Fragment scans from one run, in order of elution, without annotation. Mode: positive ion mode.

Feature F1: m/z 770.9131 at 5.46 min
very strong (>60%): 384.018. strong (25-60%): 338.177	385.073. medium (5-25%): 228.192	243.799	339.155. weak (<5%): 173.123	386.071	487.222	628.924.

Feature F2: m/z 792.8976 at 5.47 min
very strong (>60%): 406.241. strong (25-60%): 407.152. medium (5-25%): 408.068. weak (<5%): 790.323.

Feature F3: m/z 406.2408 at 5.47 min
very strong (>60%): 360.112. strong (25-60%): 361.204. weak (<5%): 362.182.

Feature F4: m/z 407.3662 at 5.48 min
very strong (>60%): 360.148. strong (25-60%): 250.033	361.123. medium (5-25%): 220.014	221.089	222.131	248.997	266.150	362.123	405.289.

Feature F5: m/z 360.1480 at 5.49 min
very strong (>60%): 262.256. strong (25-60%): 219.914	250.112.

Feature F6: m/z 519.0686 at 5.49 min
very strong (>60%): 501.100. strong (25-60%): 483.149. medium (5-25%): 141.102	307.135	335.020	345.132	359.111	484.217	502.085	517.111.

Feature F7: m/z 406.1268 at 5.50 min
very strong (>60%): 360.210. medium (5-25%): 361.143.

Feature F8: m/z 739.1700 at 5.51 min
very strong (>60%): 721.202	737.307. strong (25-60%): 354.105	384.138	408.072	681.323	703.223	719.261	720.231	722.263.

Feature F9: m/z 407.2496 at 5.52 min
very strong (>60%): 360.081. strong (25-60%): 361.216. medium (5-25%): 221.119	249.106	250.110	265.976	362.220	405.326. weak (<5%): 220.156	222.129.

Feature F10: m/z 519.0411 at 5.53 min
very strong (>60%): 501.032. strong (25-60%): 483.086. medium (5-25%): 209.051	335.067	359.132	465.142	484.124	499.143	502.127	517.161.

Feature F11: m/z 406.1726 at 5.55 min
very strong (>60%): 360.090. medium (5-25%): 361.200.

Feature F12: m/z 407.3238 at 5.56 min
very strong (>60%): 360.112. strong (25-60%): 361.175. medium (5-25%): 250.179	266.121	362.263. weak (<5%): 221.106	249.096	389.110.

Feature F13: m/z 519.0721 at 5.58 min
very strong (>60%): 501.101. strong (25-60%): 483.041	502.232	517.143. medium (5-25%): 177.073	335.091	359.051	465.215	499.193	500.101.

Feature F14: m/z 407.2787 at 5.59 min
very strong (>60%): 360.173. strong (25-60%): 361.158. medium (5-25%): 362.206	405.327. weak (<5%): 221.067	250.117	266.066.

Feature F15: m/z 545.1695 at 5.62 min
very strong (>60%): 527.075. strong (25-60%): 509.146	528.123. medium (5-25%): 225.150	291.013	333.081	359.091	385.021	500.172	543.157.

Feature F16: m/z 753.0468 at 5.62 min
very strong (>60%): 368.132. strong (25-60%): 735.198. medium (5-25%): 369.137	677.075	695.288	717.109	733.315	734.492	736.177	751.189.

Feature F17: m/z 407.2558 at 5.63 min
very strong (>60%): 360.150. strong (25-60%): 361.247. medium (5-25%): 405.391. weak (<5%): 239.096	362.194.

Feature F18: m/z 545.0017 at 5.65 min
very strong (>60%): 526.998. strong (25-60%): 509.158. medium (5-25%): 225.013	293.062	333.106	385.136	491.184	500.358	528.208	543.141.

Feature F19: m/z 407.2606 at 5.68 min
very strong (>60%): 360.151. strong (25-60%): 361.209. medium (5-25%): 362.169. weak (<5%): 133.134	238.995.

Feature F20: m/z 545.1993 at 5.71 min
very strong (>60%): 527.060. strong (25-60%): 509.185. medium (5-25%): 291.020	333.185	359.005	361.112	385.054	528.152	543.104. weak (<5%): 225.055.

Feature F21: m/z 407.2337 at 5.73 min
very strong (>60%): 360.098. strong (25-60%): 361.166. medium (5-25%): 405.309. weak (<5%): 133.028	239.023	362.261.

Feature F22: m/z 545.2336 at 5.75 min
very strong (>60%): 527.162. strong (25-60%): 509.127. medium (5-25%): 141.161	333.163	359.190	385.023	526.224	528.139	529.128	543.059.

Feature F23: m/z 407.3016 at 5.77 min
very strong (>60%): 360.140. strong (25-60%): 361.153. weak (<5%): 239.029	362.209.

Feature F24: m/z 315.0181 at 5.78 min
very strong (>60%): 133.031	164.995	208.960. medium (5-25%): 89.038	121.000	166.036	177.045	209.996	227.003	271.099.

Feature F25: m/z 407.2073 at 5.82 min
very strong (>60%): 360.131. strong (25-60%): 361.162. weak (<5%): 239.121	362.178.

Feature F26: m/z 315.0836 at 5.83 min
very strong (>60%): 133.063	165.002	209.021. strong (25-60%): 89.026. medium (5-25%): 120.980	177.002	209.957	221.053	227.035	271.052.

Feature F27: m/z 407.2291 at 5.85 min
very strong (>60%): 360.047. strong (25-60%): 361.146. weak (<5%): 239.022	362.222.

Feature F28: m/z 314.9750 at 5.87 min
very strong (>60%): 132.986	165.052	209.028. medium (5-25%): 89.057	120.973	166.049	177.061	210.077	227.039	271.046.

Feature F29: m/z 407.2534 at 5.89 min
very strong (>60%): 360.109. medium (5-25%): 361.135. weak (<5%): 362.201.

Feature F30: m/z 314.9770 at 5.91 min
very strong (>60%): 133.000	164.981	208.949. medium (5-25%): 89.034	121.031	165.991	177.044	209.963	226.948	271.071.

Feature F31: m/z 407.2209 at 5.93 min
very strong (>60%): 360.230. medium (5-25%): 361.185. weak (<5%): 362.220	405.053.

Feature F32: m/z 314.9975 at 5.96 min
very strong (>60%): 133.002	165.033	209.006. medium (5-25%): 89.092	121.011	177.015	210.109	221.016	227.029	270.985.

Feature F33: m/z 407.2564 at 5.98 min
very strong (>60%): 360.121. medium (5-25%): 361.228. weak (<5%): 362.294	405.248.

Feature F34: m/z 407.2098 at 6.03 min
very strong (>60%): 360.181. medium (5-25%): 361.176. weak (<5%): 362.265	405.116.

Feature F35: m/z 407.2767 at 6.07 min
very strong (>60%): 360.142. strong (25-60%): 361.139. weak (<5%): 362.227.

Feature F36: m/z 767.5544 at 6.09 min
very strong (>60%): 383.984. strong (25-60%): 338.121. medium (5-25%): 385.023	406.109. weak (<5%): 339.218	749.253	750.139	765.199.

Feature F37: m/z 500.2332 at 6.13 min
very strong (>60%): 483.075. strong (25-60%): 484.118. medium (5-25%): 481.009. weak (<5%): 498.124.

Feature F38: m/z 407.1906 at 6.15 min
very strong (>60%): 360.229. medium (5-25%): 361.190. weak (<5%): 362.235.

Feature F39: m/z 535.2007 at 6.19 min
very strong (>60%): 282.989. strong (25-60%): 133.122	177.050	341.077	385.044. medium (5-25%): 220.926	264.988	297.152	447.079	491.145.

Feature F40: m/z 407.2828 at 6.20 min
very strong (>60%): 360.135. strong (25-60%): 361.116. weak (<5%): 362.225.

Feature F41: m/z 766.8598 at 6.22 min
very strong (>60%): 384.060. strong (25-60%): 338.161. medium (5-25%): 383.317	406.096	749.124	764.295	765.289. weak (<5%): 382.381	659.362	747.218.

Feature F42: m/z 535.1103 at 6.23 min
very strong (>60%): 283.105. strong (25-60%): 133.050	177.052	341.011	385.042. medium (5-25%): 265.038	284.071	297.088	342.135	447.284.

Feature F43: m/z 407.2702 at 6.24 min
very strong (>60%): 360.190. medium (5-25%): 361.121. weak (<5%): 362.149	405.062	407.270.

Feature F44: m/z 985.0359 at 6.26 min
very strong (>60%): 968.134. strong (25-60%): 965.341	967.309	983.163. medium (5-25%): 322.262	502.892	532.018	560.741	601.156	982.250.

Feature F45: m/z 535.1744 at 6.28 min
very strong (>60%): 283.089. strong (25-60%): 133.093	177.100	341.090. medium (5-25%): 220.960	265.052	342.189	385.036	447.145	491.147.

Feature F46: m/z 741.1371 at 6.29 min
very strong (>60%): 723.259. strong (25-60%): 705.287	724.212. medium (5-25%): 225.046	384.087	581.148	687.241	721.148	722.333	739.271.

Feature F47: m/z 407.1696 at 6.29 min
very strong (>60%): 360.147. medium (5-25%): 361.187. weak (<5%): 362.225.

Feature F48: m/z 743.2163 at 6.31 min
very strong (>60%): 723.214	724.313. strong (25-60%): 705.241	706.275. medium (5-25%): 225.077	581.229	687.289	688.317	725.236	741.320.

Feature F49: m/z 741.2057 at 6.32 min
very strong (>60%): 723.106. strong (25-60%): 687.185	705.243. medium (5-25%): 225.042	529.129	563.180	581.172	683.219	706.311	724.323.

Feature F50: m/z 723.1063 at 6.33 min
very strong (>60%): 705.167. medium (5-25%): 511.251	563.269	581.265	669.205	687.177	706.331	721.322. weak (<5%): 495.222	703.333.

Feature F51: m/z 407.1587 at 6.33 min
very strong (>60%): 360.115. strong (25-60%): 361.116. weak (<5%): 362.223.

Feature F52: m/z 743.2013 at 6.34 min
very strong (>60%): 723.214. strong (25-60%): 687.189	705.236	706.201	724.177. medium (5-25%): 224.989	581.196	688.233	725.272	741.273.

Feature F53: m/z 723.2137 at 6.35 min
very strong (>60%): 705.182	706.322. strong (25-60%): 687.170. medium (5-25%): 493.092	511.160	549.307	563.092	564.167	581.337	688.314.

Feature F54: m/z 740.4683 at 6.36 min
very strong (>60%): 723.192. strong (25-60%): 687.283	705.315. medium (5-25%): 225.146	384.069	511.220	545.219	563.167	581.156	721.185.

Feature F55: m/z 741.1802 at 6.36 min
very strong (>60%): 723.303. strong (25-60%): 687.275	705.253. medium (5-25%): 225.001	529.177	563.133	581.019	683.239	706.236	724.206.

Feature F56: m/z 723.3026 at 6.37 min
very strong (>60%): 705.184. strong (25-60%): 687.352. medium (5-25%): 511.264	563.208	567.266	581.252	647.234	669.330	703.223	706.219.

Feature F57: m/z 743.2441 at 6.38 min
very strong (>60%): 723.140	724.227. strong (25-60%): 687.226	705.227	706.276. medium (5-25%): 225.078	563.131	581.150	688.248	725.331.

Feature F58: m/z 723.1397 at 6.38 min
very strong (>60%): 705.252. strong (25-60%): 687.241	706.302. medium (5-25%): 493.232	511.244	549.296	563.329	564.290	581.243	688.298.

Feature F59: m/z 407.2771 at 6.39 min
very strong (>60%): 360.135. strong (25-60%): 361.169. weak (<5%): 362.224.

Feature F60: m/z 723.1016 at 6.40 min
very strong (>60%): 705.221. strong (25-60%): 687.267	706.251. medium (5-25%): 563.219	581.154	647.256	665.236	669.269	688.299	721.234.

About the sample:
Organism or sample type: Natronocalculus amylovorans
Acquired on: LTQ XL
Material: archaeal biomass lipid extract
Setting: hypersaline lake isolate
Project: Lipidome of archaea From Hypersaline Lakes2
